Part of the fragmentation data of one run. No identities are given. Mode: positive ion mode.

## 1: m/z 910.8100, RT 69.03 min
mz = [282.944,284.004,287.140,313.336,314.269,341.325,369.343,370.302,551.521,563.533,564.627,565.600,579.620,580.609,605.570,606.579,625.614,626.525,627.542,628.548,629.715,649.537,650.535,651.624,653.502,654.669,892.767,893.791,910.817]
I = [18.5,6.2,6.1,7.0,8.1,2.3,4.0,4.1,2.6,3.0,11.7,10.2,10.9,19.6,3.0,4.5,12.4,34.2,24.3,26.1,3.3,15.0,100.0,8.2,12.3,12.7,19.7,12.0,74.4]

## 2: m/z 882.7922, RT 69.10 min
mz = [117.144,117.958,184.072,214.887,231.240,240.929,258.325,276.048,283.023,486.959,544.925,569.914,577.514,578.521,579.524,593.033,596.609,600.502,601.504,626.521,705.956]
I = [27.7,29.0,55.1,27.5,25.3,27.1,23.8,27.7,36.1,28.2,31.2,29.2,36.3,97.8,93.7,29.4,26.1,82.0,100.0,42.8,26.6]

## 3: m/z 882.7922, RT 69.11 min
mz = [240.241,287.307,311.185,312.264,537.552,538.558,577.642,578.554,579.570,597.606,598.539,599.544,600.540,601.523,602.637,604.569,605.640,609.530,610.562,623.544,624.603,625.565,626.570,627.571,628.551,629.640,865.893,866.819]
I = [2.2,2.2,4.8,3.0,63.3,100.0,3.0,5.1,9.3,2.3,9.5,29.9,73.8,45.0,3.5,3.6,2.9,5.2,13.4,4.8,5.0,28.9,66.5,30.5,6.5,4.0,2.2,72.1]

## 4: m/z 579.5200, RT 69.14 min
mz = [121.154,123.090,135.055,136.059,137.077,138.085,149.183,150.161,151.108,152.065,163.116,165.173,166.152,191.217,221.196,222.212,239.199,240.203,241.279,247.201,248.237,249.288,265.250,266.232,267.232,313.243,314.280,315.366,321.400,322.300,323.248,504.584,505.549,523.593,561.391,570.986]
I = [5.4,10.8,12.0,6.4,13.0,4.1,8.6,6.0,12.3,5.9,4.8,6.4,5.0,3.6,11.3,6.7,77.5,54.4,17.7,21.3,25.0,15.9,68.3,100.0,63.3,10.4,22.4,11.7,12.3,22.9,12.9,9.6,18.6,5.6,4.5,9.1]

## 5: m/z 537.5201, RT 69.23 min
mz = [99.131,123.110,127.091,137.142,141.108,155.120,165.184,169.171,183.199,211.192,225.254,239.194,253.297,257.279,263.296,281.236,282.166,283.059,297.313,299.332,300.370,309.345,504.139,505.152,518.811,520.091,521.169]
I = [6.2,3.7,8.9,6.0,11.4,18.1,4.0,15.0,9.7,3.9,28.4,12.6,5.9,3.3,18.5,68.4,9.6,2.5,21.3,3.5,2.2,6.7,21.3,8.0,6.2,100.0,21.6]

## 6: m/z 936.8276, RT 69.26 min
mz = [283.040,313.305,551.672,579.631,581.000,589.572,590.553,591.619,605.673,606.497,627.591,629.771,630.778,637.561,649.722,650.646,651.598,652.583,653.573,654.604,655.458,675.572,676.638,677.629,680.862,688.895,885.115,918.889,919.943,920.898]
I = [9.5,7.8,2.9,3.9,2.4,33.8,3.9,14.8,3.2,4.4,2.0,4.0,2.3,15.3,2.8,2.2,12.7,18.7,9.4,11.4,4.5,5.5,36.8,13.2,2.4,2.7,2.3,5.0,100.0,4.3]

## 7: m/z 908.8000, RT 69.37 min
mz = [283.014,311.299,563.581,579.860,581.109,598.634,599.570,600.598,601.601,602.614,603.559,604.558,606.706,607.628,609.641,623.500,624.535,625.573,626.569,627.559,628.587,635.659,647.518,648.618,649.609,651.619,652.666,654.647,823.737,890.587,891.830]
I = [5.5,3.4,19.3,5.0,3.0,4.8,6.2,12.9,6.3,8.1,5.2,10.2,7.2,5.4,2.8,21.0,43.2,53.9,100.0,16.0,29.1,2.4,2.7,7.8,11.6,12.4,19.0,2.2,2.0,11.4,23.5]

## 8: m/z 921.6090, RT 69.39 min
mz = [339.997,445.532,529.609,547.599,589.665,590.605,591.719,603.703,611.627,617.637,625.557,637.650,638.654,639.591,653.624,904.032,904.760]
I = [9.3,2.5,79.2,100.0,2.6,6.1,3.1,2.7,4.9,4.4,24.0,3.1,5.3,41.5,4.1,3.8,10.6]

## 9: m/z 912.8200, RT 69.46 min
mz = [283.063,284.041,290.278,341.268,345.382,351.277,551.638,553.607,554.589,563.652,564.646,565.696,572.593,585.490,591.549,606.632,612.670,613.590,627.647,628.614,629.670,630.647,631.561,632.838,644.834,651.662,652.628,653.693,655.785,656.628,659.708,670.667,786.840,814.762,894.827,895.939]
I = [36.6,9.3,8.9,8.9,6.1,7.7,5.4,7.7,13.8,8.5,18.1,16.4,7.2,11.1,6.0,12.4,5.0,5.6,69.8,86.2,17.4,35.9,19.6,5.7,10.3,17.4,100.0,5.7,7.9,22.1,7.6,7.3,11.3,5.0,94.5,99.6]

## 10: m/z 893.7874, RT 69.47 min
mz = [295.180,313.206,369.263,371.291,563.576,564.581,577.538,578.612,579.531,580.553,591.551,592.585,593.564,594.573,605.603,606.575,611.568,619.578,620.627,625.566,637.574,651.563,653.584,875.827,876.914]
I = [2.7,12.4,4.4,2.4,100.0,2.2,4.0,2.7,4.9,4.1,2.3,5.9,9.4,6.9,2.8,2.1,44.5,5.4,3.5,2.6,9.1,23.9,15.5,8.2,5.4]

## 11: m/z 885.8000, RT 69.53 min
mz = [283.014,537.547,538.566,563.572,564.588,601.669,603.563,611.579,612.578,625.573,626.576,627.575,628.559,629.558,867.944,868.826,869.475,885.792]
I = [3.1,22.2,33.8,4.7,7.1,5.7,4.7,7.3,16.4,5.9,7.0,2.3,3.5,4.4,7.1,100.0,3.9,3.0]

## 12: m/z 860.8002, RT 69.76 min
mz = [95.085,109.101,184.072,185.076,186.076,207.997,236.028,283.018,284.020,578.521]
I = [3.3,3.1,100.0,16.6,5.4,2.5,8.1,23.4,2.5,4.1]

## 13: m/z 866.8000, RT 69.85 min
mz = [537.598,538.505,551.557,552.551,553.513,563.504,564.550,565.550,566.564,567.567,577.555,578.544,579.561,580.571,581.554,591.558,592.571,593.566,594.552,595.695,605.633,606.610,607.599,621.647,782.640,848.578,849.809]
I = [2.4,2.6,8.8,19.3,20.5,10.1,28.9,54.8,58.6,63.8,17.6,60.5,72.5,16.5,21.8,22.5,83.8,100.0,3.4,2.3,2.2,8.1,13.2,3.2,2.2,2.1,28.0]

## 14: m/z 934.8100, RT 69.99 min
mz = [268.309,282.945,286.977,355.257,577.580,580.615,601.585,602.664,603.653,604.626,605.542,606.579,607.549,623.614,625.537,628.583,630.690,631.750,632.688,633.597,634.589,635.674,649.546,650.531,651.486,652.679,653.588,662.778,674.646,675.565,677.681,678.601,681.632,916.775,917.835,934.823]
I = [1.2,1.8,4.3,1.3,1.1,1.2,4.3,6.7,4.9,8.7,12.9,15.1,9.5,1.1,18.6,2.6,1.2,4.2,5.2,18.7,24.1,20.8,32.2,17.2,6.2,4.0,37.7,1.5,5.5,5.6,6.9,9.8,1.9,3.8,21.2,100.0]

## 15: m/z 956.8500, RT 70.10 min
mz = [575.545,601.564,603.560,608.640,609.616,629.594,631.599,633.673,634.649,635.639,654.629,655.592,657.657,659.664,683.646,685.656,921.910,939.866,940.596]
I = [7.3,12.9,32.3,3.1,3.6,26.4,16.5,2.9,8.5,8.5,7.9,9.1,88.5,13.4,3.4,9.0,8.5,100.0,2.9]

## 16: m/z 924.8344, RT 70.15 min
mz = [215.223,282.687,293.172,311.294,313.269,339.372,577.569,578.587,579.655,580.560,591.541,594.713,595.970,603.636,605.724,623.600,625.667,627.630,641.898,651.662,653.611,665.653,682.747,847.346,864.870,889.905,906.651,907.834,908.908]
I = [2.4,2.9,3.6,4.1,8.8,2.6,50.6,6.1,61.6,3.3,2.6,3.2,3.5,16.9,3.3,10.3,40.2,3.4,2.7,25.4,8.1,2.3,2.7,2.4,2.4,3.5,10.9,100.0,4.3]

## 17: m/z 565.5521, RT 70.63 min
mz = [113.149,123.082,127.056,137.075,141.113,151.122,155.063,169.171,183.189,197.171,211.213,225.224,235.292,239.161,253.272,258.308,263.283,267.306,281.247,282.245,285.283,291.340,297.218,299.276,308.233,309.265,325.340,327.390,341.323,439.315,505.538,547.513,548.336,549.059,556.990,565.546]
I = [4.0,5.1,6.4,2.8,14.3,7.1,15.0,13.6,15.9,9.9,5.6,16.5,5.3,19.5,33.0,2.4,6.4,6.1,29.7,2.3,2.4,18.9,13.3,3.4,3.2,43.4,16.8,4.7,6.2,2.7,2.2,12.5,9.9,3.6,2.9,100.0]

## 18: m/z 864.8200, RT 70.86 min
mz = [509.227,536.342,540.536,549.538,551.597,563.521,564.595,565.564,577.644,578.592,579.572,583.641,589.640,590.661,591.576,592.638,593.662,605.728,609.505,619.664,733.606,747.659,782.715,846.487,847.918,849.260]
I = [2.8,2.6,2.4,2.6,11.9,34.0,23.2,80.3,50.6,8.7,25.1,2.9,8.0,16.3,100.0,5.0,6.2,7.7,3.0,4.9,2.9,2.3,3.9,3.8,56.4,2.0]

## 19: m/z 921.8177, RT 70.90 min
mz = [295.170,313.185,369.227,371.273,577.477,591.580,592.496,593.638,607.649,611.641,619.656,620.608,621.660,622.590,637.689,639.578,651.540,653.572,679.629,903.903,904.812]
I = [2.8,13.4,4.9,2.0,2.2,100.0,3.2,3.4,2.9,4.1,3.8,5.5,4.9,3.4,3.6,42.2,21.4,11.6,2.3,9.2,5.2]

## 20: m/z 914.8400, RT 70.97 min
mz = [247.184,282.982,289.271,290.316,327.295,341.320,565.617,566.620,567.737,577.683,587.591,593.610,607.513,608.657,609.719,611.633,615.630,617.620,627.856,629.658,630.678,631.608,632.702,640.750,652.722,653.528,654.618,655.704,658.624,659.604,797.562,799.848,879.939,896.872,897.857,914.832]
I = [3.1,15.0,7.5,4.9,3.1,5.6,11.3,9.6,12.9,3.1,3.8,5.0,7.5,22.7,3.2,4.5,10.6,6.6,4.9,14.2,20.5,13.3,10.7,4.5,4.9,8.5,27.1,4.2,6.4,17.0,3.2,3.1,5.3,50.2,96.8,100.0]

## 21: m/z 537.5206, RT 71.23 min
mz = [99.127,113.105,123.057,125.168,127.098,137.052,141.127,151.187,155.104,165.207,169.110,183.194,221.282,225.184,239.242,255.247,263.271,269.273,281.219,282.100,283.126,284.356,285.244,291.365,297.279,299.259,309.298,313.218,504.164,505.207,518.789,520.086,521.158]
I = [7.9,8.0,8.6,2.3,15.1,4.6,18.8,4.6,28.3,2.1,19.0,13.2,4.2,42.5,17.6,2.6,31.1,3.9,100.0,11.1,3.2,2.3,2.6,3.0,31.2,3.3,9.2,2.6,20.7,7.5,4.9,82.2,21.8]

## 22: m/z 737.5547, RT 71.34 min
mz = [184.187,185.154,241.243,263.297,265.257,303.377,315.272,319.273,351.309,378.295,411.457,419.294,455.295,457.282,475.338,481.314,509.453,519.439,538.350,583.529,591.589,601.702,613.584,618.038,639.659,650.601,655.916,663.545,664.569,677.627,679.432,681.945,702.531,719.704,720.412,728.461]
I = [21.4,11.4,6.7,100.0,17.1,5.6,6.4,7.9,6.4,6.8,8.1,7.4,8.3,8.8,31.5,7.7,5.6,6.2,5.6,17.4,12.2,18.1,25.7,5.3,7.3,8.7,6.4,55.7,8.0,9.2,8.1,13.5,8.3,57.5,11.6,6.7]

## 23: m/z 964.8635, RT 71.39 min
mz = [311.328,572.788,578.669,597.554,598.595,599.645,600.608,608.025,619.638,625.570,626.632,628.741,632.797,637.662,649.697,651.677,653.646,654.704,658.781,659.685,660.720,663.793,665.669,677.654,679.700,680.691,681.622,682.655,684.687,691.560,707.789,708.640,709.687,710.701,947.915,948.646]
I = [3.4,2.3,3.3,11.1,10.6,6.9,10.0,2.7,100.0,16.4,25.3,5.4,3.4,5.9,2.8,4.4,4.8,20.6,2.7,2.6,4.7,3.0,6.8,2.9,18.6,7.3,28.7,70.9,4.3,10.4,11.8,12.6,5.4,10.7,62.9,2.1]

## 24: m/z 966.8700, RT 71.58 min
mz = [313.316,461.480,599.598,619.665,620.728,621.670,625.490,626.713,627.648,635.560,636.699,638.034,638.732,639.676,642.013,651.937,653.783,654.735,655.606,660.796,662.757,666.631,667.786,681.624,682.777,683.582,685.541,686.751,709.863,739.002,830.456,881.818,882.594,883.360,949.038,949.914]
I = [4.1,2.9,2.7,23.0,53.9,24.1,2.8,7.1,4.1,3.8,9.1,6.3,3.7,5.0,6.9,5.3,6.9,4.1,3.8,5.6,5.6,6.7,14.9,9.0,10.0,4.8,5.9,3.7,3.8,3.1,3.1,14.2,4.5,2.9,14.4,100.0]

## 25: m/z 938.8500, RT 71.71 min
mz = [283.106,572.505,573.641,593.628,598.617,599.609,600.690,601.789,603.602,604.579,606.774,625.604,626.630,627.576,628.559,630.703,632.522,633.681,634.742,637.732,651.741,653.706,654.683,655.697,656.680,657.773,660.678,677.724,678.698,681.680,682.736,683.667,684.732,710.747,920.982,921.895]
I = [4.0,5.1,4.0,90.1,6.0,8.1,13.7,5.5,7.9,5.9,5.2,28.6,27.0,20.4,39.1,4.5,4.3,4.7,7.5,9.1,7.4,36.3,65.5,40.9,100.0,4.0,3.8,4.5,12.7,19.9,26.0,6.7,11.5,5.8,9.5,75.1]

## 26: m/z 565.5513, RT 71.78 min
mz = [113.018,123.128,125.151,127.151,137.118,141.170,151.164,155.129,165.183,169.137,197.190,221.227,225.232,235.243,239.204,253.275,257.212,267.179,281.228,282.272,291.220,297.215,299.299,307.317,309.219,313.237,325.353,327.313,341.327,353.372,452.869,505.455,509.573,547.563,548.458,557.225]
I = [10.6,4.7,3.4,9.2,4.5,25.1,8.9,16.0,2.9,28.1,17.4,3.1,11.2,5.1,24.2,45.3,3.9,7.1,44.1,5.4,37.9,27.2,7.1,5.0,100.0,3.5,21.3,5.4,8.1,3.2,3.6,3.5,2.7,29.6,12.7,5.2]

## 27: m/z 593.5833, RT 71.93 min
mz = [127.117,137.048,155.166,169.158,179.177,183.236,211.251,225.170,235.221,239.275,253.273,257.089,269.281,277.190,281.335,285.313,291.310,297.289,309.318,325.379,327.251,327.865,336.401,337.398,353.379,355.684,495.257,533.443,534.918,537.478,563.590,575.494,576.400,577.352,584.874,585.554]
I = [9.9,7.0,18.3,11.9,7.1,16.4,10.0,7.1,8.4,19.4,33.6,4.5,7.5,6.1,28.3,4.3,16.7,11.0,100.0,33.1,4.7,7.3,16.4,36.2,5.6,4.9,5.2,4.4,4.4,13.1,11.7,29.2,24.7,15.1,62.6,55.2]

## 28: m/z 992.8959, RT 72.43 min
mz = [578.703,597.552,598.594,599.651,600.605,604.665,609.655,623.708,625.581,626.607,627.618,628.689,635.713,647.715,653.695,654.684,663.763,681.648,682.658,687.706,688.670,691.919,707.741,708.846,709.698,710.683,711.732,719.823,735.737,736.726,737.800,738.764,856.707,910.723,975.005,975.959]
I = [2.7,2.1,9.9,2.6,8.5,2.4,2.6,2.2,18.3,51.6,5.7,5.2,3.4,100.0,3.2,5.1,2.6,2.8,6.1,5.6,5.3,2.4,3.5,3.7,28.1,87.3,9.9,13.8,8.5,9.0,4.6,8.7,2.9,2.1,4.1,64.7]

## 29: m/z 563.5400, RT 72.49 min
mz = [121.111,123.121,125.101,127.142,135.097,137.165,139.155,141.172,149.153,151.193,153.191,163.131,165.109,183.235,191.214,193.196,205.137,209.163,221.099,225.176,233.259,237.251,239.287,247.237,251.253,263.292,281.327,289.283,297.291,307.277,310.061,323.346,327.318,489.499,545.614,546.407]
I = [8.2,14.9,3.3,6.1,12.1,8.8,3.2,5.8,13.8,6.7,2.5,12.7,8.2,3.9,7.9,4.9,13.7,2.8,3.5,12.6,6.4,4.4,6.7,3.4,7.9,12.1,31.7,54.3,11.9,100.0,3.1,11.1,4.0,2.9,6.7,3.4]

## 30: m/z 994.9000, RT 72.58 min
mz = [314.332,369.424,370.264,506.707,598.776,604.634,625.665,626.719,631.971,636.642,637.678,645.693,647.730,648.780,649.724,653.668,654.690,661.619,664.845,665.901,695.834,710.506,711.807,712.835,721.654,735.803,737.802,907.338,909.843,910.682,934.557,937.544,948.708,977.131,977.955,994.909]
I = [3.9,8.0,5.4,5.7,4.1,3.8,5.5,16.6,3.8,3.8,4.8,11.5,11.1,45.8,34.9,4.7,5.1,4.3,8.8,5.2,4.9,4.8,3.9,22.1,3.7,8.7,7.5,9.6,11.0,5.8,4.8,4.0,5.2,9.7,59.6,100.0]

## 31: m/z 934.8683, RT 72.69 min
mz = [523.477,549.514,551.516,577.543,579.564,605.670,607.585,633.604,635.625,661.644,663.549,689.684,917.875]
I = [8.2,11.3,54.1,14.1,14.3,8.5,5.4,29.9,21.2,100.0,2.3,18.6,16.0]

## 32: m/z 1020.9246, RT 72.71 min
mz = [651.607,663.784,673.697,674.799,694.134,721.777,738.649,884.686,935.599,1003.965,1004.826]
I = [4.7,7.3,38.1,5.7,3.6,22.9,2.7,2.6,6.1,100.0,6.0]

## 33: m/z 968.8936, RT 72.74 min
mz = [297.285,306.348,361.420,547.414,601.565,610.870,619.600,622.719,623.720,629.537,640.544,641.812,649.881,655.659,663.826,664.824,667.691,669.751,682.709,683.750,684.701,685.685,686.663,687.826,701.877,711.757,712.823,713.750,740.820,823.882,832.716,908.711,910.483,933.867,950.924,951.907]
I = [3.0,3.2,4.0,2.9,9.8,3.5,20.1,6.8,16.9,3.2,4.9,6.9,5.0,2.5,3.1,8.0,3.4,7.1,2.6,6.1,9.4,16.2,11.4,6.1,3.0,4.8,6.7,7.9,3.0,3.4,7.2,4.9,4.7,3.8,31.6,100.0]

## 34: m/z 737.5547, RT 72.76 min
mz = [175.091,177.200,184.043,185.093,186.152,201.236,215.163,243.184,263.211,297.337,301.174,313.211,339.299,360.340,369.304,401.203,419.418,424.277,425.382,455.336,457.447,473.378,475.382,519.299,591.606,601.540,602.406,613.656,618.713,639.389,663.524,677.672,678.493,709.597,719.641,720.586]
I = [5.2,7.1,20.3,12.8,6.4,5.2,5.6,6.5,100.0,5.4,5.9,8.3,11.1,7.0,14.5,15.6,7.2,6.4,14.3,10.3,6.9,6.5,22.3,7.5,7.3,43.8,7.3,24.4,8.0,11.3,32.6,5.1,6.6,6.6,33.3,6.7]

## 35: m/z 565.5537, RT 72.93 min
mz = [113.114,127.148,137.148,139.137,141.142,151.138,153.161,155.162,169.158,179.216,183.214,197.213,207.188,211.229,221.188,225.186,239.267,253.307,263.315,267.215,281.270,282.298,291.337,297.280,299.288,309.246,310.324,325.327,341.372,353.352,421.154,509.473,547.398,548.344,552.079,557.144]
I = [14.2,14.8,6.9,4.8,22.7,10.1,4.7,17.8,34.1,5.9,23.5,15.2,4.7,12.1,3.9,7.2,28.3,43.0,5.4,8.7,42.0,6.4,40.6,20.9,8.0,100.0,13.5,13.6,23.9,4.7,5.3,4.6,13.2,21.2,4.0,5.0]

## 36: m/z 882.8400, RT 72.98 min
mz = [551.603,552.545,553.529,579.579,580.592,581.570,607.614,608.618,609.603]
I = [2.5,6.7,5.0,24.7,93.8,100.0,7.2,28.2,36.7]

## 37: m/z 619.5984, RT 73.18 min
mz = [135.043,137.134,149.109,151.185,163.171,165.196,177.172,179.183,191.210,193.208,205.179,207.222,211.197,233.205,237.245,247.286,261.237,263.328,265.210,275.334,279.267,281.336,289.264,297.290,307.319,317.375,321.351,335.381,337.408,345.342,363.349,364.432,373.429,391.378,601.572,602.495]
I = [8.5,5.3,5.3,4.1,3.4,3.7,3.0,5.7,7.2,3.7,5.0,3.4,4.2,5.1,3.6,7.0,8.1,4.3,4.3,3.7,3.7,6.9,3.6,3.8,5.2,3.9,3.1,3.4,5.0,43.1,100.0,5.0,19.1,37.0,5.6,3.4]

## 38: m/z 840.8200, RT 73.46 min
mz = [184.226,236.054,451.324,455.469,505.209,538.618,551.602,552.573,565.842,566.689,567.613,573.587,580.697,581.526,585.820,594.821,595.761,605.799,627.670,641.645,653.804,655.616,656.696,660.868,677.768,699.709,725.626,755.715,756.697,781.651,782.778,783.758,794.767,805.846,822.793,823.785]
I = [9.5,27.4,7.6,8.0,4.7,12.1,16.0,13.1,28.6,47.5,88.5,4.7,9.1,15.5,12.3,9.3,4.8,4.9,6.8,11.8,6.9,100.0,9.4,6.9,10.6,6.5,13.8,8.6,11.2,41.4,6.6,8.0,5.6,9.3,33.9,45.6]

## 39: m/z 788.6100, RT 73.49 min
mz = [184.027,184.921,603.632,647.621,729.632,770.454,771.498]
I = [100.0,6.3,25.0,3.1,3.9,5.1,4.0]

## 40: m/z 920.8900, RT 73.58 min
mz = [286.921,311.183,563.552,575.449,591.688,594.419,595.347,597.672,603.626,605.649,606.567,607.683,620.836,621.869,633.827,635.689,638.708,639.528,647.674,649.818,651.432,661.618,663.744,667.511,669.434,684.684,719.509,776.597,784.752,790.117,828.699,833.452,835.595,838.773,861.272,903.856]
I = [38.1,38.1,19.2,16.7,100.0,20.8,33.5,17.3,14.0,39.4,15.5,25.4,14.4,19.7,25.4,29.9,18.3,51.0,28.7,46.7,24.7,36.3,48.1,21.6,17.3,17.0,15.7,25.6,64.7,15.7,13.8,34.9,17.2,19.3,39.1,93.3]

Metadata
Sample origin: Homo sapiens
Mass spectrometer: LTQ Orbitrap Velos
Preparation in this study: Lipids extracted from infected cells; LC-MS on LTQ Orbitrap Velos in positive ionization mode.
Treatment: icSARS-CoV delta ORF6 mutant infection
Time: 36 h post-infection
Material: cells
Method: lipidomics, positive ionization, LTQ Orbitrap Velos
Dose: MOI 5
Strain: 2B4
Study: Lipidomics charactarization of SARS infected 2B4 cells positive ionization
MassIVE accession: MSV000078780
